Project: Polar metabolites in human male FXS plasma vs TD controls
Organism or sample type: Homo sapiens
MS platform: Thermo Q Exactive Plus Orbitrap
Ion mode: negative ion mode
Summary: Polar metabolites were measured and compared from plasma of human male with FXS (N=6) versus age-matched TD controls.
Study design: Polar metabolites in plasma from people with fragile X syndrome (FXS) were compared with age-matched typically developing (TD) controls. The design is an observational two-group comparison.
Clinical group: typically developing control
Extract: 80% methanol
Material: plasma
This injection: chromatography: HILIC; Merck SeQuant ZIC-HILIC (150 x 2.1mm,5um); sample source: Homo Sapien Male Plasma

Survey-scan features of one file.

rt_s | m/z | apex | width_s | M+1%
6 | 104.024 | 9.9e4 | 7 | -
8 | 76.987 | 6.9e4 | 6 | -
8 | 94.976 | 6.6e4 | 17 | -
9 | 123.030 | 8.2e4 | 14 | -
18 | 131.035 | 7.9e5 | 10 | -
18 | 126.030 | 7.6e4 | 17 | -
18 | 94.982 | 7.2e4 | 9 | -
18 | 92.032 | 7.0e4 | 7 | -
22 | 127.039 | 7.6e4 | 12 | -
24 | 155.045 | 8.3e4 | 56 | -
24 | 152.038 | 8.0e4 | 26 | -
25 | 81.044 | 7.0e5 | 33 | -
25 | 115.014 | 1.8e5 | 9 | -
25 | 100.998 | 1.6e5 | 14 | -
25 | 79.029 | 1.3e5 | 17 | -
25 | 137.046 | 1.2e5 | 17 | -
25 | 84.019 | 1.1e5 | 10 | -
25 | 93.044 | 9.4e4 | 25 | -
25 | 172.070 | 9.3e4 | 35 | -
25 | 144.019 | 9.1e4 | 38 | -
25 | 153.066 | 8.8e4 | 13 | -
25 | 141.029 | 8.6e4 | 17 | -
25 | 189.041 | 8.3e4 | 69 | -
25 | 106.036 | 8.1e4 | 6 | -
25 | 76.987 | 8.0e4 | 25 | -
25 | 73.016 | 7.7e4 | 19 | -
25 | 92.013 | 7.3e4 | 6 | -
25 | 174.041 | 7.1e4 | 10 | -
25 | 99.055 | 6.6e4 | 12 | -
27 | 218.068 | 9.5e4 | 26 | -
28 | 112.984 | 7.1e5 | 55 | -
28 | 127.039 | 7.0e4 | 7 | -
30 | 119.043 | 7.3e4 | 20 | -
31 | 80.964 | 8.2e5 | 36 | -
31 | 123.066 | 8.1e4 | 12 | -
32 | 106.048 | 7.0e4 | 10 | -
34 | 94.976 | 7.4e4 | 29 | -
34 | 170.046 | 7.1e4 | 20 | -
34 | 126.027 | 6.9e4 | 36 | -
34 | 219.088 | 6.9e4 | 13 | -
37 | 131.035 | 7.1e5 | 7 | -
38 | 94.982 | 6.6e4 | 9 | -
41 | 157.086 | 8.3e4 | 48 | -
43 | 131.035 | 7.1e5 | 6 | -
43 | 95.013 | 1.0e5 | 77 | -
44 | 149.054 | 7.6e4 | 33 | -
45 | 76.003 | 3.2e5 | 13 | -
45 | 115.014 | 7.5e4 | 6 | -
45 | 150.055 | 6.5e4 | 39 | -
50 | 197.082 | 9.1e4 | 36 | -
51 | 218.068 | 9.8e4 | 14 | -
51 | 123.030 | 9.6e4 | 12 | -
51 | 217.073 | 8.7e4 | 22 | -
51 | 190.061 | 7.1e4 | 51 | -
51 | 148.039 | 6.8e4 | 12 | -
53 | 123.055 | 7.6e5 | 23 | -
53 | 98.035 | 1.5e5 | 14 | -
53 | 177.041 | 1.4e5 | 35 | -
53 | 104.024 | 1.4e5 | 14 | -
53 | 94.040 | 1.4e5 | 13 | -
53 | 137.046 | 1.0e5 | 23 | -
53 | 154.061 | 1.0e5 | 23 | -
53 | 84.019 | 9.7e4 | 6 | -
53 | 93.044 | 9.3e4 | 9 | -
53 | 121.059 | 8.9e4 | 19 | -
53 | 117.045 | 8.6e4 | 20 | -
53 | 141.029 | 8.6e4 | 10 | -
53 | 170.046 | 8.4e4 | 17 | -
53 | 187.073 | 8.3e4 | 7 | -
53 | 122.054 | 8.0e4 | 9 | -
53 | 149.071 | 7.2e4 | 25 | -
53 | 135.038 | 7.0e4 | 10 | -
53 | 174.041 | 7.0e4 | 10 | -
53 | 150.041 | 6.8e4 | 94 | -
53 | 164.065 | 6.8e4 | 6 | -
54 | 99.044 | 7.9e4 | 81 | -
54 | 103.002 | 7.4e4 | 14 | -
56 | 235.953 | 6.5e4 | 22 | -
60 | 197.057 | 6.4e4 | 7 | -
64 | 127.039 | 8.0e4 | 68 | -
64 | 187.097 | 7.4e4 | 14 | -
64 | 168.049 | 6.7e4 | 49 | -
64 | 207.088 | 6.5e4 | 9 | -
66 | 153.066 | 7.2e4 | 56 | -
67 | 210.931 | 1.1e5 | 51 | -
69 | 93.033 | 6.9e5 | 27 | -
69 | 120.065 | 4.0e5 | 20 | -
70 | 131.035 | 7.4e5 | 7 | -
70 | 121.059 | 6.9e4 | 9 | -
71 | 97.003 | 1.1e5 | 49 | -
71 | 123.066 | 9.1e4 | 9 | -
71 | 79.029 | 8.4e4 | 19 | -
71 | 154.061 | 8.2e4 | 22 | -
71 | 92.032 | 7.8e4 | 13 | -
71 | 190.061 | 7.8e4 | 25 | -
71 | 197.083 | 7.0e4 | 20 | -
71 | 178.073 | 6.5e4 | 39 | -
73 | 134.972 | 7.2e4 | 49 | -
73 | 94.976 | 6.7e4 | 19 | -
74 | 123.055 | 8.0e5 | 9 | 10
